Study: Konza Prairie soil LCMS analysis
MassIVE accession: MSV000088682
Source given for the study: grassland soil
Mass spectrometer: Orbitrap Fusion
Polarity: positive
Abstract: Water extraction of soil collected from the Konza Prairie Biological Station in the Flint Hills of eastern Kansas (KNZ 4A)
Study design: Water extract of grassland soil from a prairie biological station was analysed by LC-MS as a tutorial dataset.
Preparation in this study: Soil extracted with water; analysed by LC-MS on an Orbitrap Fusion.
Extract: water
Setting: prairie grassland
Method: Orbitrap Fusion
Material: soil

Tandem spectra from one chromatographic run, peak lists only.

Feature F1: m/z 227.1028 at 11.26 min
dominant, above 30% of base peak: [70.055, 84.056, 116.026, 180.920]
intermediate, 5-30%: [69.061, 109.092, 120.937, 149.033, 166.978, 209.183]

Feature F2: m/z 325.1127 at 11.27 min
dominant, above 30% of base peak: [126.968, 158.818, 214.824, 234.878]
intermediate, 5-30%: [145.015, 173.120, 216.765, 231.963, 264.844, 280.986]

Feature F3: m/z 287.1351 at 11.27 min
dominant, above 30% of base peak: [69.932, 115.880, 127.105, 155.013, 196.004]
intermediate, 5-30%: [128.102, 138.030, 146.102, 210.992, 254.842]

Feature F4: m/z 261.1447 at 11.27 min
dominant, above 30% of base peak: [83.948, 86.015]
intermediate, 5-30%: [68.892, 102.025, 129.944, 132.014, 136.015, 185.028, 197.101]
minor, below 5%: [148.119]

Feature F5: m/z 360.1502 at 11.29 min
dominant, above 30% of base peak: [84.961, 96.947, 126.989, 144.986]
intermediate, 5-30%: [60.909, 68.913, 90.974, 108.974, 145.993, 163.004]

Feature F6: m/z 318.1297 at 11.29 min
dominant, above 30% of base peak: [69.968, 157.050, 231.019]
intermediate, 5-30%: [167.031, 185.007, 202.988, 213.184, 241.073, 283.015]
minor, below 5%: [300.016]

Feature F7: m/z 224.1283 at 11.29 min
dominant, above 30% of base peak: [93.043, 164.942]
intermediate, 5-30%: [57.957, 59.939, 78.934, 90.969, 94.926, 118.989, 121.039]
minor, below 5%: [105.002]

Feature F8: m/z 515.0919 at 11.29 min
dominant, above 30% of base peak: [218.911, 294.983, 439.061]
intermediate, 5-30%: [260.789, 277.009, 306.260, 336.888, 358.069, 402.974, 457.051]

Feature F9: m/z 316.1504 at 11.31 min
dominant, above 30% of base peak: [69.975, 181.093, 187.086, 208.961, 245.059]
intermediate, 5-30%: [84.032, 103.009, 141.085, 169.066, 299.091]

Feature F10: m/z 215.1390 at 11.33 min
dominant, above 30% of base peak: [69.938, 71.954, 116.024]
intermediate, 5-30%: [54.898]

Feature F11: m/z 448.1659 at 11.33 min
dominant, above 30% of base peak: [85.017, 127.010, 145.000, 162.860]
intermediate, 5-30%: [61.070, 90.902, 97.028, 98.900, 208.857, 341.357]

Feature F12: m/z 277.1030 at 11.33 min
dominant, above 30% of base peak: [83.990, 129.972]
intermediate, 5-30%: [101.988, 147.940, 166.999, 195.115, 240.966]
minor, below 5%: [84.993, 160.051, 212.967]

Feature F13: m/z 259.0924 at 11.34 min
dominant, above 30% of base peak: [83.940, 98.012, 130.088, 141.947, 259.090]
intermediate, 5-30%: [56.019, 169.071, 183.116, 212.975, 219.013]

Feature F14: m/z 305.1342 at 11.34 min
dominant, above 30% of base peak: [127.935]
intermediate, 5-30%: [84.084, 142.959]
minor, below 5%: [70.033, 111.064, 169.898, 218.069]

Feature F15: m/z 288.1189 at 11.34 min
dominant, above 30% of base peak: [69.883, 173.005]
intermediate, 5-30%: [87.997, 116.019, 127.036, 183.078, 185.039, 186.985, 211.044, 253.078]

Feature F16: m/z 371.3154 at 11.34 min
dominant, above 30% of base peak: [90.949, 101.125, 110.958, 128.974, 146.998, 285.046]
intermediate, 5-30%: [70.924, 242.965, 254.090, 298.965]

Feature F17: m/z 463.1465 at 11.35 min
dominant, above 30% of base peak: [341.990, 359.032, 359.908]
intermediate, 5-30%: [73.007, 90.925, 148.977, 167.016, 224.865, 225.970, 340.890]

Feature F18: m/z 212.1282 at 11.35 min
dominant, above 30% of base peak: [72.932, 118.940, 194.060]
intermediate, 5-30%: [84.874, 100.951, 103.016, 130.833, 148.066, 154.059]
minor, below 5%: [165.979]

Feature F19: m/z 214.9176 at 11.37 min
dominant, above 30% of base peak: [72.009, 115.988]
intermediate, 5-30%: [69.940]
minor, below 5%: [198.030]

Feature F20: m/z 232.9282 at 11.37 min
dominant, above 30% of base peak: [84.944, 128.002, 158.877, 187.019, 194.805]
intermediate, 5-30%: [84.037, 140.977, 142.828, 173.126, 215.085]

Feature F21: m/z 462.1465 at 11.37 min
dominant, above 30% of base peak: [341.048, 358.940]
intermediate, 5-30%: [90.977, 148.912, 166.917, 225.017, 324.975, 342.953]
minor, below 5%: [73.002, 429.042]

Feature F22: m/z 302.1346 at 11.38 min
dominant, above 30% of base peak: [185.109, 187.143, 197.090, 231.057, 267.022]
intermediate, 5-30%: [124.998, 141.048, 167.087, 195.090, 213.041]

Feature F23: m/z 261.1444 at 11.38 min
dominant, above 30% of base peak: [86.004]
intermediate, 5-30%: [84.001, 101.980, 129.971, 132.028, 135.997, 147.934, 197.097, 200.926]
minor, below 5%: [161.080]

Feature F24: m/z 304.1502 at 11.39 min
dominant, above 30% of base peak: [68.885, 69.935, 111.073, 156.929, 217.095]
intermediate, 5-30%: [129.038, 130.032, 185.120, 187.027, 198.952]

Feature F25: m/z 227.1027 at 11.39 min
dominant, above 30% of base peak: [70.001, 83.999, 84.877, 115.973]
intermediate, 5-30%: [94.984, 97.021, 107.067, 135.012, 149.165, 177.118]

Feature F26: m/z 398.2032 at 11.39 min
dominant, above 30% of base peak: [220.967, 239.067, 280.049, 339.134]
intermediate, 5-30%: [180.069, 238.173, 262.247, 279.209, 280.970, 321.183]

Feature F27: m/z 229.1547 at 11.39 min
dominant, above 30% of base peak: [69.919, 85.968, 116.048]
intermediate, 5-30%: [110.034, 184.068]
minor, below 5%: [111.063, 151.007, 154.956, 169.075, 211.980]

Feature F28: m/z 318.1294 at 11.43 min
dominant, above 30% of base peak: [69.881, 156.897, 185.044, 203.035, 230.984]
intermediate, 5-30%: [125.028, 166.993, 213.037, 241.063, 283.077]

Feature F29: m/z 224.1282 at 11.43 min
dominant, above 30% of base peak: [78.980, 92.976, 120.930, 164.974]
intermediate, 5-30%: [60.025, 90.954, 95.068, 104.916, 119.019, 149.956]

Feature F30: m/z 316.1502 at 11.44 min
dominant, above 30% of base peak: [69.990, 181.007, 245.138]
intermediate, 5-30%: [83.891, 141.025, 169.013, 187.183, 199.073, 209.108, 298.951]

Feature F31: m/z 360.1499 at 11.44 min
dominant, above 30% of base peak: [84.995, 90.985, 96.952, 126.867, 145.000, 162.961]
intermediate, 5-30%: [109.129, 244.074, 284.060, 360.153]

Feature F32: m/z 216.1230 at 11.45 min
dominant, above 30% of base peak: [80.985, 98.018]
intermediate, 5-30%: [59.957, 69.998, 71.933, 72.941, 100.991, 113.971, 115.957, 116.971]

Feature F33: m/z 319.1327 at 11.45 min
dominant, above 30% of base peak: [69.945, 70.932, 87.951, 157.841, 184.895, 204.187, 231.986]
intermediate, 5-30%: [187.039, 231.200, 273.196]

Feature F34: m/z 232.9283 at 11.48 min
dominant, above 30% of base peak: [84.891, 99.013, 138.035, 152.873, 158.860]
intermediate, 5-30%: [126.999, 140.980, 173.194, 176.829, 190.801]

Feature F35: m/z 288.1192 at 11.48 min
dominant, above 30% of base peak: [173.074, 187.032]
intermediate, 5-30%: [73.955, 88.029, 116.011, 125.002, 170.990, 182.969, 185.027, 252.920]

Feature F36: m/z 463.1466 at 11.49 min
dominant, above 30% of base peak: [341.941, 358.855, 359.885]
intermediate, 5-30%: [90.977, 126.967, 149.097, 226.078, 325.988, 340.891, 342.880]

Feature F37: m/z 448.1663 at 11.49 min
dominant, above 30% of base peak: [84.999, 98.908, 126.983, 144.964, 162.926, 209.067]
intermediate, 5-30%: [90.859, 210.950, 256.021, 362.958]

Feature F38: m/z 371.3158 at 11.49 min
dominant, above 30% of base peak: [100.970, 110.901, 128.929, 146.932, 285.042]
intermediate, 5-30%: [56.918, 70.952, 72.967, 90.948, 293.125]

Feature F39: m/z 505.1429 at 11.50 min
dominant, above 30% of base peak: [138.010, 143.994, 185.894, 204.051]
intermediate, 5-30%: [95.888, 125.954, 168.039, 263.962, 281.969, 396.681]

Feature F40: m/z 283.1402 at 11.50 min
dominant, above 30% of base peak: [138.038, 232.860, 236.932]
intermediate, 5-30%: [130.876, 132.915, 158.846, 174.996, 204.860, 214.854, 218.967]

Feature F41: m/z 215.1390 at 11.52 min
dominant, above 30% of base peak: [69.903, 71.944, 115.955]
intermediate, 5-30%: [54.951]

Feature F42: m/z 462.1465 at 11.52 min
dominant, above 30% of base peak: [126.936, 145.005, 341.023, 358.872]
intermediate, 5-30%: [90.870, 128.987, 148.902, 158.981, 176.959, 225.022]

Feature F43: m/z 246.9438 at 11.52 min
dominant, above 30% of base peak: [69.929, 71.994, 131.039, 176.921, 186.883, 204.842]
intermediate, 5-30%: [83.952, 102.937, 112.930, 232.891]

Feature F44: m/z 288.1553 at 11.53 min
dominant, above 30% of base peak: [172.937, 187.006]
intermediate, 5-30%: [125.079, 152.937, 166.952, 171.160, 182.993, 184.976, 199.053, 252.972]

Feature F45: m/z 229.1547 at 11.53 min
dominant, above 30% of base peak: [69.955, 86.014, 115.946]
minor, below 5%: [80.950, 109.962, 137.166, 183.179, 184.011, 210.998, 212.082]

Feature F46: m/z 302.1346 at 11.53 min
dominant, above 30% of base peak: [69.881, 187.035, 231.016]
intermediate, 5-30%: [140.903, 167.028, 168.997, 185.081, 197.126, 267.030, 302.137]

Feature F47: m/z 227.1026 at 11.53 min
dominant, above 30% of base peak: [69.980, 83.929, 116.075]
intermediate, 5-30%: [109.047, 113.034, 131.013, 136.910, 149.012, 181.066, 195.126]

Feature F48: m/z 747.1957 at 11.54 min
dominant, above 30% of base peak: [98.968, 108.952, 261.013]
intermediate, 5-30%: [126.960, 162.982, 242.823, 445.051, 502.891]

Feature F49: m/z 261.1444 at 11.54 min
dominant, above 30% of base peak: [86.033]
intermediate, 5-30%: [69.011, 84.003, 120.849, 130.050, 132.067, 148.055, 197.071, 200.942, 202.058]

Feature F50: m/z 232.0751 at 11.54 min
dominant, above 30% of base peak: [137.005, 151.968]
intermediate, 5-30%: [122.016]
minor, below 5%: [108.075, 136.126]

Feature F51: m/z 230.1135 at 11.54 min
dominant, above 30% of base peak: [196.023]
intermediate, 5-30%: [59.986, 69.922, 86.000, 87.080, 116.036, 125.025, 171.060, 195.030, 212.012]

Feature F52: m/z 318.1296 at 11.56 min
dominant, above 30% of base peak: [69.906, 185.009, 203.011, 231.080]
intermediate, 5-30%: [124.936, 156.897, 195.040, 213.043, 241.014, 282.996]

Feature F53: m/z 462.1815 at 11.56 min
dominant, above 30% of base peak: [84.872, 127.009, 145.028, 159.048, 176.975, 341.077, 358.792]
intermediate, 5-30%: [90.948, 96.961, 98.934]

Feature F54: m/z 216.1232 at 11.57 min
dominant, above 30% of base peak: [72.947, 80.933, 113.976, 115.999, 117.102, 216.124]
intermediate, 5-30%: [67.973, 70.022, 70.963, 98.074]

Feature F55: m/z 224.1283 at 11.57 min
dominant, above 30% of base peak: [92.937, 121.056, 164.892]
intermediate, 5-30%: [59.962, 78.990, 91.038, 95.005, 118.914]
minor, below 5%: [62.017, 108.989]

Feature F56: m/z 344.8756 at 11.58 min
dominant, above 30% of base peak: [185.038, 210.961, 213.040, 230.004, 284.985, 302.929]
intermediate, 5-30%: [69.952, 183.866, 195.019, 203.234]

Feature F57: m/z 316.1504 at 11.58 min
dominant, above 30% of base peak: [181.038, 187.077, 209.094, 245.085]
intermediate, 5-30%: [83.954, 141.044, 148.853, 241.943, 272.756, 299.028]

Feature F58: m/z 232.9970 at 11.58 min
dominant, above 30% of base peak: [138.045, 153.048]
intermediate, 5-30%: [123.083, 136.935, 152.111]
minor, below 5%: [84.015, 84.880, 121.980, 169.992, 176.824]

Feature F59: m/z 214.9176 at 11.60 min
dominant, above 30% of base peak: [71.975, 116.010]
intermediate, 5-30%: [69.894]
minor, below 5%: [157.042]

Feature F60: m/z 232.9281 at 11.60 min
dominant, above 30% of base peak: [138.015, 153.041]
intermediate, 5-30%: [121.948, 123.026, 137.126, 151.999]
minor, below 5%: [84.931, 158.847, 169.887]

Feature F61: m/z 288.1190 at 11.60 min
dominant, above 30% of base peak: [69.982, 172.978, 187.035]
intermediate, 5-30%: [88.000, 125.043, 170.987, 183.020, 185.033, 199.146, 253.038]

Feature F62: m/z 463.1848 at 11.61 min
dominant, above 30% of base peak: [84.902, 126.910, 144.921, 145.902, 159.066, 176.944, 342.075, 358.880, 359.877]
intermediate, 5-30%: [127.990]

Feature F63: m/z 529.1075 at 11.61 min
dominant, above 30% of base peak: [232.963, 274.974, 290.943, 294.888, 316.935, 334.974, 347.074, 358.986, 377.027, 453.027]

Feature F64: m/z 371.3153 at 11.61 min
dominant, above 30% of base peak: [100.935, 110.991, 129.022, 146.989, 284.970]
intermediate, 5-30%: [56.935, 73.017, 91.013, 143.014, 293.072]

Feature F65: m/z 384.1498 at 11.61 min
dominant, above 30% of base peak: [137.999, 168.010]
intermediate, 5-30%: [125.946, 143.989, 186.102, 204.062]
minor, below 5%: [84.101, 209.951, 222.000, 276.995]

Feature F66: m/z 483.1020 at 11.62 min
dominant, above 30% of base peak: [232.924, 277.042, 290.948, 295.030, 316.938, 334.328, 335.075]
intermediate, 5-30%: [200.998, 250.768, 358.919]

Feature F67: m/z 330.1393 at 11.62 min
dominant, above 30% of base peak: [84.921, 91.021, 114.923, 133.043, 148.896, 222.925, 225.001]
intermediate, 5-30%: [96.942, 126.980, 144.976]

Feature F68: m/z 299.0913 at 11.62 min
dominant, above 30% of base peak: [235.021, 289.096]
intermediate, 5-30%: [162.816, 189.217, 204.979, 208.943, 227.091, 252.989, 270.996, 289.924]

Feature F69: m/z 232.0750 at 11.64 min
dominant, above 30% of base peak: [137.005, 152.002]
intermediate, 5-30%: [122.049, 136.182]
minor, below 5%: [108.010]

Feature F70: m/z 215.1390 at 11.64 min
dominant, above 30% of base peak: [69.959, 115.982]
intermediate, 5-30%: [54.958, 157.042]
minor, below 5%: [155.989]

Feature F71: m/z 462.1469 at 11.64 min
dominant, above 30% of base peak: [84.934, 127.003, 144.946, 158.930, 177.011, 341.033, 358.836]
intermediate, 5-30%: [96.966, 98.997, 128.974]

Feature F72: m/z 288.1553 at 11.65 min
dominant, above 30% of base peak: [70.014, 172.990, 187.039]
intermediate, 5-30%: [73.954, 87.974, 125.022, 171.013, 182.970, 184.995, 252.970]

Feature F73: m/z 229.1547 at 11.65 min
dominant, above 30% of base peak: [85.946, 116.010]
intermediate, 5-30%: [69.901]
minor, below 5%: [184.031]

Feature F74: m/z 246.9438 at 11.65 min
dominant, above 30% of base peak: [72.001, 83.949, 184.143]
intermediate, 5-30%: [86.019, 117.964, 130.074, 156.029, 176.864, 204.945, 230.132]

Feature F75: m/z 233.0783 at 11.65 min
dominant, above 30% of base peak: [138.026, 153.005]
intermediate, 5-30%: [123.018, 137.056, 151.950, 158.933, 160.850, 175.026, 176.954, 233.075]

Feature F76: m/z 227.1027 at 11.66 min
dominant, above 30% of base peak: [69.980, 83.951, 116.045]
intermediate, 5-30%: [68.895, 80.982, 82.992, 84.864, 120.989, 162.984, 209.014]

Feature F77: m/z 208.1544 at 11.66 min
dominant, above 30% of base peak: [145.995]
intermediate, 5-30%: [58.901, 69.887, 74.004, 150.109]
minor, below 5%: [84.924, 87.951, 96.042, 132.089]

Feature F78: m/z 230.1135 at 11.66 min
dominant, above 30% of base peak: [195.990]
intermediate, 5-30%: [69.916, 86.058, 87.019, 116.041, 117.039, 125.100, 170.998, 195.038, 212.089]

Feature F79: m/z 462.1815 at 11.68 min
dominant, above 30% of base peak: [84.927, 126.929, 144.971, 158.938, 176.969, 341.063, 358.913]
intermediate, 5-30%: [90.968, 98.900, 129.016]

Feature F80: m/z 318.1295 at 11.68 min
dominant, above 30% of base peak: [69.902, 184.973, 203.005, 231.040]
intermediate, 5-30%: [87.998, 157.065, 166.952, 213.130, 241.065, 283.011]

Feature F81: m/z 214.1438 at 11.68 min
dominant, above 30% of base peak: [155.929]
intermediate, 5-30%: [69.951, 86.963]

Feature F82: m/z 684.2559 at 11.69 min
dominant, above 30% of base peak: [144.928, 162.928]
intermediate, 5-30%: [84.932, 126.948]
minor, below 5%: [90.952]

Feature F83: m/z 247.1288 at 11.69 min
dominant, above 30% of base peak: [71.989, 83.977, 184.017]
intermediate, 5-30%: [85.985, 87.931, 118.003, 129.944, 140.997, 155.983, 158.850]

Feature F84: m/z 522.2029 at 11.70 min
dominant, above 30% of base peak: [84.878, 144.954, 163.010]
intermediate, 5-30%: [90.928, 126.923, 418.905]
minor, below 5%: [96.975, 108.925, 386.229, 400.837]

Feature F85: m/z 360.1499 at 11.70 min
dominant, above 30% of base peak: [84.929, 126.943, 144.962]
intermediate, 5-30%: [68.978, 90.973, 96.920, 98.968, 108.919, 163.056]
minor, below 5%: [60.907]

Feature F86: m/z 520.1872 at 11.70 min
dominant, above 30% of base peak: [84.979, 126.985, 144.916, 161.039, 287.086, 305.064]
intermediate, 5-30%: [96.905, 109.034, 115.010, 381.940]

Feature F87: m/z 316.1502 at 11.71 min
dominant, above 30% of base peak: [69.940, 180.990, 209.067]
intermediate, 5-30%: [84.120, 94.902, 102.975, 186.994, 245.003, 281.088, 299.012]

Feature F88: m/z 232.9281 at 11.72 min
dominant, above 30% of base peak: [138.089, 153.042, 158.803, 160.903, 176.878, 186.847, 200.978]
intermediate, 5-30%: [69.930, 169.914, 173.069]

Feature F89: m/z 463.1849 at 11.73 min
dominant, above 30% of base peak: [341.979, 359.834]
intermediate, 5-30%: [84.892, 85.998, 90.973, 127.021, 144.871, 146.043, 340.976, 358.950]

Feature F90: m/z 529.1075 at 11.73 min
dominant, above 30% of base peak: [291.228, 294.910, 316.936, 335.192, 359.129, 365.055, 377.255, 404.991, 453.123, 470.958]

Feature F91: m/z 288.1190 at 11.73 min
dominant, above 30% of base peak: [69.958, 172.980, 187.030]
intermediate, 5-30%: [87.961, 153.051, 171.030, 183.009, 184.979, 199.152, 252.987]

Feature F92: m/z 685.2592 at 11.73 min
dominant, above 30% of base peak: [144.822, 162.937]
intermediate, 5-30%: [84.918, 126.903, 163.955]
minor, below 5%: [90.866, 128.109, 145.951, 279.795, 313.795]

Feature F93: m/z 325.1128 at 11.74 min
dominant, above 30% of base peak: [96.902, 108.852, 126.915, 144.871, 158.906, 176.937, 190.874, 260.831]
intermediate, 5-30%: [234.887, 306.979]

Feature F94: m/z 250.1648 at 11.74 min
dominant, above 30% of base peak: [57.915, 58.968, 59.931, 72.942, 89.046, 158.865, 188.083, 204.206]
intermediate, 5-30%: [126.087, 187.074]

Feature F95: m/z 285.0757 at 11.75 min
dominant, above 30% of base peak: [169.989, 187.943, 210.985, 213.060, 256.980]
intermediate, 5-30%: [69.923, 172.129, 214.094, 231.152, 239.027]

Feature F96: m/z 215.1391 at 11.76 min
dominant, above 30% of base peak: [69.963, 71.949, 115.953, 157.008]
intermediate, 5-30%: [54.901, 87.074, 155.908]
minor, below 5%: [70.881, 87.984]

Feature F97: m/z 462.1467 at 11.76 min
dominant, above 30% of base peak: [340.947, 358.910]
intermediate, 5-30%: [84.914, 90.961, 126.834, 144.936, 149.019, 159.055, 166.979, 176.968]

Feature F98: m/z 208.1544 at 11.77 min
dominant, above 30% of base peak: [146.022]
intermediate, 5-30%: [69.908, 73.994, 87.954, 132.082, 150.091]
minor, below 5%: [55.928, 95.984, 104.010, 113.971]

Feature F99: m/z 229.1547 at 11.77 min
dominant, above 30% of base peak: [85.953, 115.967]
intermediate, 5-30%: [69.920]
minor, below 5%: [95.056, 170.022, 184.008, 212.092]

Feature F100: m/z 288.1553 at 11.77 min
dominant, above 30% of base peak: [69.950, 172.964, 187.028]
intermediate, 5-30%: [73.906, 87.963, 124.963, 171.083, 183.053, 185.047, 252.992]

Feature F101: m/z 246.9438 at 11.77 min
dominant, above 30% of base peak: [71.964, 83.948, 85.929, 184.058]
intermediate, 5-30%: [117.964, 141.119, 156.004, 158.880, 176.865, 230.061]

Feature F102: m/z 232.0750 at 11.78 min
dominant, above 30% of base peak: [137.133, 151.990]
intermediate, 5-30%: [70.021, 109.993, 121.997, 127.013, 155.850, 174.003, 185.979, 214.105]

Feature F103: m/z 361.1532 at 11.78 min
dominant, above 30% of base peak: [84.895, 85.887, 126.965, 128.008, 144.917, 145.951]
intermediate, 5-30%: [91.017, 97.010, 97.861, 108.948]

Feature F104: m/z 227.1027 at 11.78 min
dominant, above 30% of base peak: [69.962, 84.940, 116.031]
intermediate, 5-30%: [56.962, 68.894, 107.018, 155.072, 163.009, 181.059, 209.149]

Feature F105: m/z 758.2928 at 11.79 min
dominant, above 30% of base peak: [85.028, 144.940, 162.987]
intermediate, 5-30%: [72.988, 108.864, 229.101, 238.986, 280.944, 325.133, 345.777]

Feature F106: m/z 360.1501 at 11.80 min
dominant, above 30% of base peak: [84.960, 126.955, 144.959]
intermediate, 5-30%: [90.890, 96.962, 108.931, 144.188, 162.912]
minor, below 5%: [60.989, 69.008]

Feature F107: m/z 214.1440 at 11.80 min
dominant, above 30% of base peak: [155.976]
intermediate, 5-30%: [69.978, 86.904]

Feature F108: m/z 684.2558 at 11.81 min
dominant, above 30% of base peak: [144.920, 162.876]
intermediate, 5-30%: [84.981, 126.910]
minor, below 5%: [69.060, 90.877, 163.891, 339.804, 341.017, 359.008]

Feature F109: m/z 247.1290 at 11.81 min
dominant, above 30% of base peak: [71.939, 83.939, 85.978, 158.860, 184.031]
intermediate, 5-30%: [84.871, 118.128, 140.987, 156.030, 176.815]

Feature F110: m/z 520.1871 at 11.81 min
dominant, above 30% of base peak: [84.985, 126.997, 133.017, 144.898, 160.938, 287.031, 304.971]
intermediate, 5-30%: [68.909, 96.998, 109.041]

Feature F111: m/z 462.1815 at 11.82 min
dominant, above 30% of base peak: [340.948, 358.862]
intermediate, 5-30%: [72.942, 90.899, 126.979, 144.879, 148.921, 176.933, 224.937, 325.060]

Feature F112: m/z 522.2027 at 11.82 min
dominant, above 30% of base peak: [85.044, 126.972, 145.005, 162.940]
intermediate, 5-30%: [91.038, 97.006, 109.037, 114.967, 400.917, 418.732]

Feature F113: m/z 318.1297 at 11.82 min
dominant, above 30% of base peak: [69.891, 157.050, 184.987, 203.052, 231.036]
intermediate, 5-30%: [116.077, 162.047, 213.001, 241.153, 282.996]

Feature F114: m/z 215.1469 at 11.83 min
dominant, above 30% of base peak: [69.892, 71.915, 116.002]
intermediate, 5-30%: [54.918, 156.077, 157.050]
minor, below 5%: [86.979]

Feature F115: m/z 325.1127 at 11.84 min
dominant, above 30% of base peak: [85.029, 158.867, 177.011, 190.933]
intermediate, 5-30%: [96.979, 108.973, 126.950, 172.916, 200.909, 230.954]

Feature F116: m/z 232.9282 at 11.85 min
dominant, above 30% of base peak: [68.933, 83.895, 84.923, 86.050, 86.928, 104.088, 143.084, 158.865, 173.125, 204.950]

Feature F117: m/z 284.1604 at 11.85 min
dominant, above 30% of base peak: [69.948, 141.031, 213.028]
intermediate, 5-30%: [115.980, 168.988]

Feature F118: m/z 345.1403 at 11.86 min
dominant, above 30% of base peak: [69.914, 185.079, 213.072, 229.983, 268.052, 285.025, 303.008, 310.096]
intermediate, 5-30%: [132.941, 293.053]
